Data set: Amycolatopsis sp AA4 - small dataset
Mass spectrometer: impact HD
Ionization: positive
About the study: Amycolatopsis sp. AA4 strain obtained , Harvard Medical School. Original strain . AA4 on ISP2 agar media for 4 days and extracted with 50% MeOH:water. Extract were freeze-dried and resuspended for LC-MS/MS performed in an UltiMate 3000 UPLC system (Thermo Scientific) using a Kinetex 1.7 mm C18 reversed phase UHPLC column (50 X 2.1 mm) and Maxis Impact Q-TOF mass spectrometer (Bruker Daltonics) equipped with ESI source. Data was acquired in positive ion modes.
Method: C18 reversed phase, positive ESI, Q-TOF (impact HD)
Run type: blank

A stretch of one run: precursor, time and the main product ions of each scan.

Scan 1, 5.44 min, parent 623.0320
<mz_array>623.0314 558.0140 540.0027 477.9865 475.9905 455.9814 415.9655 413.9722 393.9635 331.9435</mz_array>
<intensity_array>100 27 86 35 19 20 11 10 18 13</intensity_array>

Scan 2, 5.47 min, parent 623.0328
<mz_array>623.0323 558.0167 540.0038 477.9839 475.9855 455.9821 415.9651 413.9734 393.9627 331.9424</mz_array>
<intensity_array>100 38 100 33 17 20 11 12 21 14</intensity_array>

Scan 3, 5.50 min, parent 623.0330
<mz_array>623.0324 558.0128 540.0042 477.9857 475.9898 455.9793 415.9662 413.9678 393.9640 331.9419</mz_array>
<intensity_array>100 26 76 31 18 12 11 11 16 9</intensity_array>

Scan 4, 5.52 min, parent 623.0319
<mz_array>623.0320 558.0134 541.0099 540.0029 477.9860 475.9911 455.9859 415.9663 393.9620 331.9433</mz_array>
<intensity_array>99 31 12 100 40 26 20 11 19 13</intensity_array>

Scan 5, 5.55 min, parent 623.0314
<mz_array>623.0334 558.0148 541.0038 540.0040 477.9860 475.9908 455.9825 415.9649 413.9667 393.9608</mz_array>
<intensity_array>100 29 9 98 37 19 18 17 14 18</intensity_array>

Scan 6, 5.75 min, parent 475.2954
<mz_array>473.3396 419.2267 364.1643 363.1628 325.1084 308.1037 307.0979 252.0360 251.0319 175.0148</mz_array>
<intensity_array>13 19 26 100 6 23 77 16 93 7</intensity_array>

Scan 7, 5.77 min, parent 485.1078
<mz_array>485.1073 302.0545 224.0449 184.9579</mz_array>
<intensity_array>100 5 5 7</intensity_array>

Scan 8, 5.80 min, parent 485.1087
<mz_array>485.1078 302.0420 301.0446 299.0538 226.0279 225.0282 184.9587 165.0296 97.0354 72.0488</mz_array>
<intensity_array>100 1 2 1 1 3 2 1 1 1</intensity_array>

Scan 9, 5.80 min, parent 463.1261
<mz_array>301.0471 300.0514 299.0496 284.9987 281.0377 226.0276 225.0263 224.0475 223.0465 207.0142</mz_array>
<intensity_array>16 30 100 16 45 16 87 15 56 27</intensity_array>

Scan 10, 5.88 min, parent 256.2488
<mz_array>256.2485 130.0995 91.0269 88.0448</mz_array>
<intensity_array>100 4 5 23</intensity_array>

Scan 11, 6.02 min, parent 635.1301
<mz_array>635.1268 633.4616 633.1514 305.2313</mz_array>
<intensity_array>100 15 5 5</intensity_array>

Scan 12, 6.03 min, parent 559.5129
<mz_array>559.5161 559.3823 559.1415</mz_array>
<intensity_array>100 19 8</intensity_array>

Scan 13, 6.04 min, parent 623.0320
<mz_array>623.0325 558.0143 541.0056 540.0042 477.9867 475.9893 455.9812 415.9674 413.9720 393.9640</mz_array>
<intensity_array>93 36 12 100 31 21 18 14 13 20</intensity_array>

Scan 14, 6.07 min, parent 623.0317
<mz_array>623.0314 558.0147 540.0042 477.9856 475.9899 455.9832 415.9679 413.9670 393.9628 331.9439</mz_array>
<intensity_array>99 35 100 36 18 19 10 13 20 12</intensity_array>

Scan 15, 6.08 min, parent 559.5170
<mz_array>559.5150 176.0434 109.0736</mz_array>
<intensity_array>100 5 6</intensity_array>

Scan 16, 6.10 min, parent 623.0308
<mz_array>623.0306 558.0166 541.0038 540.0045 477.9858 475.9825 455.9825 413.9688 393.9630 331.9441</mz_array>
<intensity_array>100 27 11 88 29 16 17 14 21 13</intensity_array>

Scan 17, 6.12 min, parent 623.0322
<mz_array>623.0305 558.0135 541.0058 540.0036 477.9825 475.9894 455.9832 415.9702 413.9689 393.9621</mz_array>
<intensity_array>100 26 10 84 34 19 15 11 14 24</intensity_array>

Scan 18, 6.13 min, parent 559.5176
<mz_array>559.5161 556.2656 497.3010</mz_array>
<intensity_array>100 5 5</intensity_array>

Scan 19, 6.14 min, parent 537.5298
<mz_array>311.2858 300.2987 299.2954 284.2795 283.2693 282.2660 281.2790 256.2511 184.9641 176.0482</mz_array>
<intensity_array>5 8 9 7 26 100 21 5 5 6</intensity_array>

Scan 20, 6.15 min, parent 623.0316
<mz_array>623.0319 558.0130 541.0101 540.0052 477.9852 475.9884 455.9805 415.9663 413.9731 393.9640</mz_array>
<intensity_array>100 28 10 94 32 19 18 15 10 17</intensity_array>

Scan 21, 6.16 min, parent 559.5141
<mz_array>559.5165 184.8673 176.0480 132.9638</mz_array>
<intensity_array>100 8 5 4</intensity_array>

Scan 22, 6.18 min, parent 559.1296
<mz_array>559.1291 357.0611 191.0271 184.9595 135.0538 80.9157</mz_array>
<intensity_array>100 8 5 6 5 6</intensity_array>

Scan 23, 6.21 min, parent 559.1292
<mz_array>559.1274 358.0647 357.0568 355.0608 305.0077 301.0506 299.0475 286.9947 225.0465 224.0494</mz_array>
<intensity_array>100 3 4 2 2 5 4 2 3 2</intensity_array>

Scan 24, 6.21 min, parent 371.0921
<mz_array>355.0581 299.0476 286.9954 285.9956 284.9958 281.0391 268.9673 267.9841 266.9855 73.0147</mz_array>
<intensity_array>10 34 11 14 100 11 20 10 59 20</intensity_array>

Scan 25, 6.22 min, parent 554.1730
<mz_array>357.0584 356.0603 355.0603 299.0498 284.9966 281.0393 266.9863 225.0273 224.0474 223.0469</mz_array>
<intensity_array>17 32 100 55 45 25 21 42 20 82</intensity_array>

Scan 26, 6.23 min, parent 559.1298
<mz_array>559.1292 357.0551 356.0587 301.2003 301.0462 299.0471 286.9957 225.0476 223.0470 73.0140</mz_array>
<intensity_array>100 8 5 5 6 7 5 4 5 4</intensity_array>

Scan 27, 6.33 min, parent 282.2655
<mz_array>241.2564 240.2528 200.1827 152.0340 121.0754 102.0632 88.0469 81.0378 74.0278</mz_array>
<intensity_array>60 100 45 64 42 93 77 38 42</intensity_array>

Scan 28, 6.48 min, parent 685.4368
<mz_array>685.4373 683.4387</mz_array>
<intensity_array>100 20</intensity_array>

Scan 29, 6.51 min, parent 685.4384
<mz_array>685.4406 683.4323 622.0276 365.0929 133.9579</mz_array>
<intensity_array>100 21 9 9 4</intensity_array>

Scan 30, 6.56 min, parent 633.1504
<mz_array>633.1498 358.0566 357.0568 356.0633 355.0601 301.0507 299.0526 286.9919 283.0354 223.0455</mz_array>
<intensity_array>100 2 11 7 6 2 3 2 3 3</intensity_array>

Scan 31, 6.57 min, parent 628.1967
<mz_array>371.0915 359.0211 357.0593 356.0616 355.0608 299.0495 284.9973 266.9856 225.0259 223.0469</mz_array>
<intensity_array>32 29 25 41 100 57 33 17 29 58</intensity_array>

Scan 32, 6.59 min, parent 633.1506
<mz_array>633.1507 357.0598 356.0608 355.0605 301.0504 299.0513 286.9939 284.9960 225.0424 223.0465</mz_array>
<intensity_array>100 7 4 5 2 3 3 2 2 4</intensity_array>

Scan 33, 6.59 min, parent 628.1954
<mz_array>371.0922 359.0185 357.0598 356.0612 355.0609 299.0504 284.9967 281.0370 225.0263 223.0465</mz_array>
<intensity_array>20 21 17 39 100 38 37 17 19 45</intensity_array>

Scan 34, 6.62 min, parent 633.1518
<mz_array>633.1511 358.0546 357.0591 356.0648 355.0567 299.0465 286.9948 281.0400 223.0474 80.9177</mz_array>
<intensity_array>100 6 12 8 9 5 13 5 12 6</intensity_array>

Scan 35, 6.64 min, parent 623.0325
<mz_array>623.0320 558.0138 541.0060 540.0038 477.9855 475.9907 455.9828 415.9637 413.9688 393.9632</mz_array>
<intensity_array>100 33 12 88 26 18 19 11 13 14</intensity_array>

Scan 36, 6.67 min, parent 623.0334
<mz_array>623.0328 558.0184 541.0047 540.0031 477.9850 475.9867 455.9851 415.9675 413.9731 393.9626</mz_array>
<intensity_array>98 30 10 100 34 21 18 11 13 18</intensity_array>

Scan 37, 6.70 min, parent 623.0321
<mz_array>623.0327 558.0106 541.0066 540.0035 477.9866 475.9904 455.9854 413.9681 393.9642 331.9419</mz_array>
<intensity_array>100 26 11 90 32 20 16 16 16 14</intensity_array>

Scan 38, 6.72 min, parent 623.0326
<mz_array>623.0314 558.0139 541.0073 540.0029 477.9858 475.9885 455.9836 415.9638 413.9691 393.9637</mz_array>
<intensity_array>100 23 10 79 34 18 13 12 11 13</intensity_array>

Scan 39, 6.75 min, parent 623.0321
<mz_array>623.0314 558.0147 541.0043 540.0033 477.9855 475.9869 455.9805 415.9647 413.9702 393.9637</mz_array>
<intensity_array>100 32 11 85 35 19 14 11 12 19</intensity_array>

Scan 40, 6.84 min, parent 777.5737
<mz_array>777.5735 775.5244 774.9969 774.6124 757.5971 191.0285 184.0594</mz_array>
<intensity_array>100 1 2 1 1 2 2</intensity_array>

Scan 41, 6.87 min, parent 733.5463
<mz_array>733.5464 730.9868 730.4830 184.9573 176.0149 133.0604</mz_array>
<intensity_array>100 2 2 2 2 2</intensity_array>

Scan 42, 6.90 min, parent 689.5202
<mz_array>689.5187 687.4476 686.4384 431.0821 361.0196 359.0229 357.0584 356.0645 355.0614 190.8807</mz_array>
<intensity_array>100 17 49 4 5 6 5 5 5 6</intensity_array>

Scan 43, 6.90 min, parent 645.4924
<mz_array>645.4928 643.5463 643.4963 642.4194 151.1265</mz_array>
<intensity_array>100 1 1 1 1</intensity_array>

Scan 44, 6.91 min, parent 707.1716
<mz_array>707.1707 705.5281 607.3945 371.0925 359.0241 357.0576 356.0595 355.0630 299.0494 224.0487</mz_array>
<intensity_array>100 4 4 2 3 6 3 6 3 3</intensity_array>

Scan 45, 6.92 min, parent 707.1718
<mz_array>707.1711 607.3920 551.3263 495.2598 431.0826 373.0872 357.0565 356.0617 355.0588 223.0451</mz_array>
<intensity_array>100 2 3 2 2 2 5 4 4 3</intensity_array>

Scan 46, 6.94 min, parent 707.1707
<mz_array>707.1712 361.0168 359.0192 357.0599 356.0608 355.0607 301.0472 299.0522 284.9982 223.0456</mz_array>
<intensity_array>100 3 3 7 6 4 3 3 3 4</intensity_array>

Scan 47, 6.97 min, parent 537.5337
<mz_array>537.5334 300.2983 299.2937 283.2697 282.2663 281.2816 256.2480</mz_array>
<intensity_array>4 4 22 21 100 15 3</intensity_array>

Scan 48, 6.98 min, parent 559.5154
<mz_array>559.5156 557.4387 190.8840 184.9635 184.8700 176.0441</mz_array>
<intensity_array>100 15 1 1 1 1</intensity_array>

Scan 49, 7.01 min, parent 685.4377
<mz_array>685.4369 683.4398 682.6154 622.0328 573.5082 385.1852 359.0232 289.1306 210.0359</mz_array>
<intensity_array>100 13 3 3 2 2 2 2 2</intensity_array>

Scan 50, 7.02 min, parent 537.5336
<mz_array>537.5346 300.2967 299.2931 284.2735 283.2702 282.2663 281.2816</mz_array>
<intensity_array>3 4 19 3 20 100 16</intensity_array>

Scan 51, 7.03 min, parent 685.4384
<mz_array>685.4393 683.4351 622.0311 403.2552 355.0561 261.0994 198.9761 191.8837 184.9576 175.0124</mz_array>
<intensity_array>100 19 2 2 2 2 2 2 2 2</intensity_array>

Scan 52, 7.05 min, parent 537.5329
<mz_array>537.5331 300.2992 299.2936 284.2726 283.2702 282.2666 281.2829</mz_array>
<intensity_array>3 5 17 2 20 100 18</intensity_array>

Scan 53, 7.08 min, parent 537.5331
<mz_array>537.5307 300.3011 299.2939 283.2696 282.2666 281.2836 203.0344</mz_array>
<intensity_array>3 2 18 21 100 14 2</intensity_array>

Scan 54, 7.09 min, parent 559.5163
<mz_array>559.5139 557.4398 447.3758 365.0910 284.8005 184.8704 137.0697 86.0660</mz_array>
<intensity_array>100 14 3 2 2 6 2 2</intensity_array>

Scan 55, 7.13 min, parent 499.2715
<mz_array>499.2706 497.3731 497.2361 184.9602 184.8703 176.0487 123.0168 109.0727</mz_array>
<intensity_array>100 7 6 4 5 4 5 3</intensity_array>

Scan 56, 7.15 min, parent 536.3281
<mz_array>499.2697 421.2252 366.1642 365.1597 310.0976 309.0933 299.2935 283.2687 282.2657 253.0275</mz_array>
<intensity_array>48 17 20 100 16 79 13 12 70 51</intensity_array>

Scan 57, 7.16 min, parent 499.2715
<mz_array>499.2709 497.3797 497.2779 497.2480 284.8047 237.0969 185.8722 184.8699</mz_array>
<intensity_array>100 12 5 4 4 3 3 4</intensity_array>

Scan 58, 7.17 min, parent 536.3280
<mz_array>499.2718 366.1617 365.1583 310.0977 309.0938 299.2936 283.2706 282.2660 281.2806 253.0264</mz_array>
<intensity_array>37 19 68 16 73 17 21 100 10 48</intensity_array>

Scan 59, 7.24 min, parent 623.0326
<mz_array>623.0305 558.0162 541.0088 540.0052 477.9855 475.9879 455.9855 415.9667 393.9642 331.9408</mz_array>
<intensity_array>100 32 9 92 31 22 19 17 21 14</intensity_array>

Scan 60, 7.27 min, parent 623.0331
<mz_array>623.0312 558.0153 540.0035 477.9854 475.9891 455.9823 415.9655 413.9690 393.9623 331.9436</mz_array>
<intensity_array>100 28 84 33 15 14 13 10 20 12</intensity_array>
